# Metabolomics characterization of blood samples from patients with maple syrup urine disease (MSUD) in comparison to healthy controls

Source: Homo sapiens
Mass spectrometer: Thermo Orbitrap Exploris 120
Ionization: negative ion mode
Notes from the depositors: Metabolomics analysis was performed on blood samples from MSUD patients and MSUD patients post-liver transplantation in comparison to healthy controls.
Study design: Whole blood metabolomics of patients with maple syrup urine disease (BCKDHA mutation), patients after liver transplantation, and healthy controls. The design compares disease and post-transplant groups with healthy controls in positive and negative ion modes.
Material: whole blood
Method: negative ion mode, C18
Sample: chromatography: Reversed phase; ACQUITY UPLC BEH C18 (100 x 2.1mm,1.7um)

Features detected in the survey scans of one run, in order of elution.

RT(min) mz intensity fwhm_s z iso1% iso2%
3.17 112.9221 3.6e5 18 - - -
3.17 450.1543 2.9e5 2 - - -
3.17 262.9300 8.8e5 22 - - -
3.17 89.0076 5.2e5 4 - - -
3.18 120.9538 7.0e5 29 - - -
3.18 138.9200 2.5e6 23 - - -
3.18 217.8651 1.0e6 62 - - -
3.18 747.3537 7.1e5 2 1 35 -
3.18 130.8883 6.7e5 17 1 11 39
3.18 171.0113 5.9e5 9 - - -
3.18 194.9726 3.4e5 16 - - -
3.18 336.1200 1.1e6 4 1 20 -
3.19 221.0928 8.0e5 4 1 14 -
3.19 163.8394 1.3e6 32 - - -
3.19 91.0192 5.8e5 1 - - -
3.19 139.9208 3.6e5 22 - - -
3.20 165.8365 1.1e6 28 - - -
3.20 335.1359 6.0e5 4 1 23 -
3.20 167.8334 3.4e5 8 - - -
3.21 119.9460 1.2e6 9 - - -
3.21 115.9197 1.1e6 33 - - -
3.21 229.1554 5.0e5 4 - - -
3.22 317.0627 2.5e6 3 1 24 16
3.22 307.0340 1.8e6 3 1 21 46
3.22 91.0182 6.9e5 3 - - -
3.22 475.1467 4.1e5 2 - - -
3.22 356.1824 3.6e5 5 - - -
3.22 116.0495 1.9e6 6 - - -
3.22 297.0052 1.1e6 3 - - -
3.22 465.1177 1.0e6 2 1 35 42
3.22 239.0590 8.6e5 3 1 10 26
3.22 363.9240 5.2e5 3 - - -
3.22 365.9206 4.9e5 2 - - -
3.22 249.0878 4.3e5 3 - - -
3.22 277.0149 3.6e5 3 - - -
3.22 407.1719 3.2e5 2 - - -
3.22 92.9269 2.0e6 7 - - -
3.22 271.0700 1.7e6 3 1 16 -
3.22 261.0411 1.6e6 3 1 14 33
3.22 119.9460 1.4e6 67 - - -
3.22 299.0022 8.4e5 3 1 19 -
3.22 142.0653 6.5e5 3 - - -
3.22 429.1538 3.4e5 3 1 26 -
3.23 91.0193 6.6e5 2 - - -
3.23 90.9874 5.3e5 1 - - -
3.23 112.9846 2.9e6 2 - - -
3.23 94.9240 1.4e6 21 - - -
3.24 373.1724 6.1e5 8 - - -
3.24 235.1084 4.5e5 3 - - -
3.24 259.0757 3.7e5 3 - - -
3.24 227.1034 1.4e6 4 1 16 -
3.24 470.0965 6.1e5 3 1 37 58
3.25 460.0682 1.3e6 3 1 28 81
3.25 331.0603 7.3e5 3 - - -
3.25 227.1398 5.3e5 11 - - -
3.25 408.1406 2.9e5 2 - - -
3.25 199.0295 4.7e5 1 - - -
3.25 319.0966 4.0e5 3 - - -
3.26 367.0367 7.8e5 3 1 19 38
3.26 187.0605 4.3e5 3 - - -
3.26 327.8988 4.1e5 5 - - -
3.26 315.0124 3.8e5 9 - - -
3.26 394.0555 2.9e5 3 - - -
3.26 200.0801 6.6e5 3 - - -
3.26 283.0102 3.7e5 6 - - -
3.26 146.9650 1.7e6 21 - - -
3.26 128.0343 1.3e6 11 - - -
3.26 279.0388 1.0e6 12 - - -
3.26 397.0721 7.4e5 3 1 21 77
3.26 199.0294 5.7e5 1 - - -
3.26 329.0031 3.6e5 9 - - -
3.26 489.9665 3.4e5 4 - - -
3.26 623.1313 3.2e5 4 1 52 95
3.26 132.9225 3.2e5 17 - - -
3.27 457.0151 3.5e6 4 1 29 41
3.27 162.0552 3.5e6 4 1 12 -
3.27 234.0090 3.3e6 4 1 14 70
3.27 244.0380 1.7e6 4 - - -
3.27 323.9052 1.5e6 5 1 13 95
3.27 419.0541 1.5e6 4 1 23 64
3.27 620.0782 1.4e6 3 1 40 33
3.27 326.9033 1.3e6 7 - - -
3.27 280.9551 6.2e5 4 - - -
3.27 246.0350 5.6e5 4 - - -
3.27 330.8975 4.9e5 7 - - -
3.27 302.1354 4.9e5 4 - - -
3.27 248.0128 4.7e5 5 - - -
3.27 238.0031 4.2e5 3 - - -
3.27 281.0358 3.6e5 10 - - -
3.27 320.9712 3.3e5 14 - - -
3.27 488.9665 3.0e5 4 - - -
3.27 191.0528 3.0e5 3 - - -
3.28 465.0467 3.2e6 4 1 32 75
3.28 455.0182 3.1e6 4 1 36 -
3.28 255.9912 2.9e6 6 1 13 68
3.28 142.0500 1.3e6 4 - - -
3.28 148.0429 1.2e6 5 - - -
3.28 618.0813 1.2e6 3 1 32 -
3.28 226.0307 1.2e6 4 1 13 44
3.28 122.8931 8.9e5 156 - - -
3.28 265.1194 4.4e5 3 - - -
3.28 322.8973 4.3e5 7 - - -
3.28 523.0049 4.3e5 5 - - -
3.28 271.9653 3.9e5 5 - - -
3.28 409.0058 3.4e5 2 - - -
3.28 491.9636 3.0e5 3 - - -
3.28 115.9197 1.6e6 7 - - -
3.28 111.0189 1.4e6 15 - - -
3.28 469.0410 5.1e5 4 1 40 -
3.28 281.9939 4.7e5 6 - - -
3.28 328.1876 3.8e5 4 - - -
3.28 346.1616 9.6e5 8 - - -
3.28 117.9276 7.4e5 105 - - -
3.28 253.0498 6.6e5 4 - - -
3.28 199.0294 5.7e5 1 - - -
3.28 261.1279 3.4e5 2 - - -
3.29 134.8937 3.5e6 20 - - -
3.29 358.8740 2.2e6 9 1 12 -
3.29 192.0495 1.8e6 4 1 8 -
3.29 200.0381 8.5e5 3 - - -
3.29 460.0154 4.1e5 4 - - -
3.29 259.9852 3.2e5 5 - - -
3.29 356.0390 2.9e5 8 - - -
3.29 360.8710 2.7e6 10 1 12 -
3.29 314.0100 1.8e6 11 - - -
3.29 136.8907 1.2e6 18 - - -
3.29 328.9004 1.2e6 7 - - -
3.29 330.1668 7.6e5 4 1 24 -
3.29 160.9347 5.6e5 12 - - -
3.29 327.9904 5.0e5 7 - - -
3.29 135.8938 4.7e5 14 - - -
3.29 525.0023 4.1e5 5 1 30 -
3.29 319.9585 3.3e5 5 - - -
3.29 362.1388 3.3e5 4 - - -
3.30 96.9685 1.9e6 7 - - -
3.30 261.0879 1.2e6 4 - - -
3.30 316.1511 5.6e5 8 - - -
3.30 90.9870 7.8e5 3 - - -
3.30 362.8680 1.3e6 10 - - -
3.30 305.9783 6.7e5 12 - - -
3.30 304.9834 4.6e5 12 - - -
3.30 317.9614 3.6e5 8 - - -
3.31 112.9846 2.4e6 2 - - -
3.31 181.0499 1.5e6 4 - - -
3.31 324.8944 4.3e5 7 - - -
3.31 91.0185 7.0e5 2 - - -
3.31 301.0804 5.0e5 4 - - -
3.31 359.1392 4.5e5 5 1 37 -
3.32 301.9841 3.2e6 13 1 19 79
3.32 291.9554 2.0e6 15 - - -
3.32 318.9741 4.9e5 13 - - -
3.32 333.0912 4.4e5 3 - - -
3.32 462.1990 3.7e5 3 - - -
3.32 332.0587 1.6e6 3 1 11 40
3.32 295.9494 8.5e5 15 1 21 -
3.32 116.0707 6.5e5 75 - - -
3.32 278.1144 5.2e5 6 - - -
3.32 393.1410 4.9e5 3 - - -
3.32 294.9541 4.0e5 19 - - -
3.33 134.0462 5.3e5 4 - - -
3.33 342.0871 3.6e5 3 - - -
3.33 124.8902 3.1e5 29 - - -
3.33 80.9738 1.7e6 13 - - -
3.33 158.0814 1.0e6 5 - - -
3.33 198.0843 5.3e5 5 - - -
3.33 369.9712 4.6e5 15 - - -
3.33 371.9681 3.8e5 14 - - -
3.34 387.1882 8.8e5 5 - - -
3.34 293.9525 1.9e6 18 - - -
3.35 128.0343 1.2e6 5 - - -
3.35 392.1487 6.4e5 3 1 23 -
3.35 96.9590 3.3e6 1 - - -
3.35 292.9573 3.7e5 15 - - -
3.35 92.9269 2.2e6 6 - - -
3.35 261.1374 2.1e6 13 - - -
3.35 259.1120 3.2e5 3 - - -
3.35 425.9930 3.1e5 11 - - -
3.36 144.9225 4.2e5 30 - - -
3.36 293.1142 3.1e5 4 - - -
3.36 89.0387 4.7e5 11 - - -
3.37 130.9826 8.2e5 6 - - -
3.37 374.1565 8.1e5 5 1 23 -
3.38 288.1564 5.3e5 10 - - -
3.38 213.8888 3.9e5 17 - - -
3.38 96.9590 3.0e6 3 - - -
3.39 102.9557 1.5e6 16 - - -
3.39 271.1663 8.9e5 15 - - -
3.39 203.0043 3.8e5 16 - - -
3.39 168.8355 3.2e5 22 - - -
3.39 262.1407 3.2e5 9 - - -
3.40 263.1345 6.9e5 10 - - -
3.40 167.8333 4.4e5 19 - - -
3.40 82.9708 8.5e5 15 - - -
3.40 172.8297 3.0e5 18 - - -
3.41 366.1303 4.5e5 3 - - -
3.41 316.1511 5.8e5 4 - - -
3.42 80.9738 1.9e6 3 - - -
3.42 96.9590 2.7e6 1 - - -
3.43 360.1774 4.2e5 7 - - -
3.43 165.8365 1.5e6 152 - - -
3.43 229.1554 1.2e6 3 1 12 -
3.44 297.0661 3.2e5 3 - - -
3.45 267.0809 5.6e5 3 1 16 -
3.45 207.9307 4.6e5 50 - - -
3.45 92.9269 2.2e6 4 - - -
3.45 80.9738 1.9e6 2 - - -
3.45 115.9197 1.3e6 55 - - -
3.45 388.1722 1.2e6 3 1 21 -
3.47 92.9269 2.6e6 2 - - -
3.48 112.9848 3.3e6 1 - - -
3.48 410.1561 4.5e5 3 - - -
3.48 102.9558 1.7e6 5 - - -
3.49 192.9753 3.2e5 20 - - -
3.51 414.1988 3.1e5 3 - - -
3.51 401.2036 5.8e5 3 - - -
3.52 92.9269 2.5e6 2 - - -
3.52 259.1298 5.2e5 4 - - -
3.52 784.1491 1.4e6 4 1 32 11
3.53 129.0547 1.5e6 7 1 9 -
3.53 350.1354 3.1e5 9 - - -
3.53 80.9738 2.0e6 1 - - -
3.53 273.0339 4.2e5 3 - - -
3.54 220.0645 1.7e6 4 1 9 -
3.54 284.1615 3.3e5 5 - - -
3.54 128.0343 1.2e6 19 - - -
3.54 235.9257 3.0e5 41 - - -
3.55 213.0221 4.7e5 5 - - -
3.56 473.2242 3.3e5 2 - - -
3.56 277.1226 1.1e6 3 1 13 -
3.56 313.0993 1.0e6 3 1 13 37
3.57 96.9590 2.9e6 5 - - -
3.57 342.1668 4.9e5 3 - - -
3.57 190.9278 3.6e5 57 - - -
3.57 322.1406 3.2e5 3 - - -
3.58 92.9269 2.5e6 3 - - -
3.58 111.0191 1.2e6 2 - - -
3.58 638.3510 3.0e5 7 1 40 -
3.59 102.9557 1.8e6 10 - - -
3.59 120.9538 1.0e6 15 - - -
3.59 202.0538 3.7e5 3 - - -
3.59 380.1460 3.3e5 5 - - -
3.60 431.2140 3.9e5 3 - - -
3.61 197.9018 4.3e5 62 - - -
3.61 96.9590 2.5e6 2 - - -
3.63 96.9590 2.5e6 1 - - -
3.63 92.9271 2.4e6 2 - - -
3.63 80.9738 2.2e6 3 - - -
3.63 618.2076 1.4e6 3 1 30 8
3.64 96.9590 2.5e6 1 - - -
3.64 108.9009 4.7e5 22 - - -
3.65 219.8450 4.5e5 47 - - -
3.66 92.9269 2.5e6 2 - - -
3.66 80.9738 2.4e6 2 - - -
3.66 96.9590 2.5e6 2 - - -
3.66 178.0503 3.6e5 4 - - -
3.67 260.1040 4.0e5 3 - - -
3.67 159.9812 3.1e5 9 - - -
3.67 252.0876 9.2e5 3 1 16 -
3.67 197.7562 3.0e5 16 - - -
3.67 401.2036 4.6e5 3 - - -
3.69 102.9557 2.0e6 2 - - -
3.69 356.1824 6.9e5 3 1 20 -
3.69 170.0815 4.3e5 4 - - -
3.69 96.9590 2.6e6 1 - - -
3.70 259.8161 1.1e6 138 - - -
3.70 80.9738 2.2e6 1 - - -
3.71 130.9827 1.4e6 20 - - -
3.72 128.8912 2.1e6 14 - - -
3.72 96.9590 2.3e6 2 - - -
3.72 80.9738 2.2e6 1 - - -
3.72 89.0388 3.4e5 3 - - -
3.72 164.8386 3.0e5 3 - - -
3.73 358.1981 3.1e5 3 - - -
3.73 174.9554 1.1e6 76 - - -
3.74 455.0967 3.0e5 3 - - -
3.74 92.9269 2.8e6 2 - - -
3.75 810.8211 5.0e5 3 2 81 -
3.75 89.0077 3.6e5 5 - - -
3.75 111.0189 1.5e6 18 - - -
3.75 110.9250 1.3e6 18 - - -
3.76 96.9590 2.5e6 4 - - -
3.76 80.9738 2.4e6 2 - - -
3.76 742.8235 3.2e5 2 2 63 -
3.76 102.9557 2.0e6 1 - - -
3.78 745.3364 6.3e5 3 1 36 -
3.78 263.1406 3.0e5 3 - - -
3.79 82.9708 1.1e6 29 - - -
3.79 197.7561 2.9e5 6 - - -
3.79 92.9269 2.7e6 3 - - -
3.79 80.9738 2.5e6 3 - - -
3.79 128.8915 1.8e6 1 - - -
3.80 318.1092 1.9e6 3 1 16 -
3.80 300.0988 3.6e5 3 1 28 -
3.81 108.9009 5.4e5 11 - - -
3.81 388.2006 3.6e5 6 - - -
3.82 96.9590 2.4e6 2 - - -
3.82 164.8386 4.5e5 8 - - -
3.82 342.1666 3.2e5 9 - - -
3.82 197.8589 3.1e5 3 - - -
3.82 91.0187 7.5e5 3 - - -
3.83 112.9846 3.8e6 24 - - -
3.83 102.9877 3.5e5 125 - - -
3.83 89.0075 3.4e5 2 - - -
3.83 221.8421 3.1e5 73 - - -
3.84 90.9863 7.3e5 2 - - -
3.84 197.7563 3.0e5 3 - - -
3.84 102.9557 2.0e6 6 - - -
3.84 215.8680 1.9e6 111 - - -
3.84 110.9250 1.5e6 6 - - -
3.84 217.8651 1.3e6 112 - - -
3.84 226.9656 9.2e5 147 - - -
3.85 92.9269 3.1e6 4 - - -
3.85 80.9738 2.3e6 3 - - -
3.85 484.2405 7.1e5 3 1 30 -
3.86 89.0387 3.5e5 5 - - -
3.86 188.0922 1.0e6 3 - - -
3.86 197.8587 3.3e5 3 - - -
3.86 139.0061 3.0e5 8 - - -
3.87 96.9590 2.3e6 7 - - -
3.87 221.8513 6.9e5 104 - - -
3.87 225.8969 3.8e5 65 - - -
3.88 92.9269 3.1e6 3 - - -
3.88 110.9250 1.5e6 1 - - -
3.88 131.0704 1.0e6 4 - - -
3.88 344.1823 4.7e5 3 - - -
3.88 89.0076 3.7e5 7 - - -
3.89 530.2458 3.5e6 3 1 27 6
3.89 91.0190 7.5e5 1 - - -
3.90 444.2456 5.2e5 3 1 18 -
3.91 80.9738 2.7e6 2 - - -
3.91 102.9557 2.0e6 2 - - -
3.91 128.0343 1.2e6 24 - - -
3.92 90.9863 7.8e5 2 - - -
3.92 367.0500 3.1e5 4 - - -
3.93 80.9738 2.6e6 2 - - -
3.93 358.1980 7.8e5 3 1 27 -
3.93 110.9250 1.6e6 7 - - -
3.93 91.0189 7.1e5 2 - - -
3.93 331.0862 4.4e5 3 - - -
3.93 309.1043 3.4e5 4 - - -
3.93 89.0389 3.1e5 3 - - -
3.93 275.1237 3.1e5 3 - - -
3.94 128.8911 2.6e6 2 - - -
3.94 102.9557 2.1e6 2 - - -
3.94 659.2521 4.5e5 3 1 28 -
3.95 159.0654 2.2e6 3 1 10 -
3.95 91.0181 6.4e5 1 - - -
3.96 80.9738 2.6e6 1 - - -
3.96 90.9862 7.5e5 2 - - -
3.97 187.8729 8.1e5 102 - - -
3.97 243.1712 7.6e5 3 1 19 -
3.97 743.4051 5.7e5 3 1 43 -
3.97 189.8700 5.5e5 81 - - -
3.97 197.8578 3.3e5 4 - - -
3.98 96.9590 2.5e6 2 - - -
3.98 102.9558 2.1e6 2 - - -
3.98 296.0179 6.0e5 4 1 21 47
3.98 285.9892 5.7e5 4 1 21 94
3.98 344.1824 4.4e5 3 - - -
3.98 259.1298 9.2e5 3 1 12 -
3.98 74.0236 5.1e5 4 - - -
3.98 306.0469 4.5e5 3 1 27 -
3.99 228.0430 6.9e5 4 1 18 35
3.99 250.0250 5.9e5 4 - - -
3.99 197.7574 3.5e5 2 - - -
4.00 90.9873 6.4e5 3 - - -
4.01 92.9269 3.4e6 10 - - -
4.01 130.0864 1.9e6 36 - - -
4.01 91.0182 7.5e5 4 - - -
4.01 89.0387 3.4e5 6 - - -
4.02 102.9557 2.0e6 2 - - -
4.02 96.9685 1.3e6 26 - - -
4.02 90.9860 7.6e5 2 - - -
4.02 164.8386 3.9e5 7 - - -
4.03 241.1191 5.7e5 3 1 17 -
4.03 110.9250 1.7e6 2 - - -
4.03 219.8622 3.0e5 64 - - -
4.04 128.8912 3.2e6 6 - - -
4.04 257.8190 2.6e6 138 - - -
4.04 108.9009 7.2e5 14 - - -
4.05 110.9250 1.6e6 2 - - -
4.05 90.9863 7.5e5 2 - - -
4.06 197.7562 3.3e5 8 - - -
4.07 110.9250 1.7e6 1 - - -
4.07 259.1298 9.9e5 4 1 14 -
4.09 344.1824 2.5e6 3 1 17 -
4.09 164.9265 8.1e5 131 - - -
4.09 92.9269 3.2e6 2 - - -
4.10 80.9738 2.9e6 5 - - -
4.10 187.0969 3.0e5 6 - - -
4.10 94.9240 2.4e6 49 - - -
4.10 102.9557 2.2e6 1 - - -
4.10 110.9250 1.8e6 2 - - -
4.11 92.9269 3.6e6 3 - - -
4.12 401.2400 2.4e6 6 1 24 -
4.12 338.2448 1.1e6 5 1 23 -
4.12 96.9590 2.0e6 1 - - -
4.12 120.9538 1.4e6 2 - - -
4.13 111.0189 1.5e6 15 - - -
4.13 91.0190 7.2e5 2 - - -
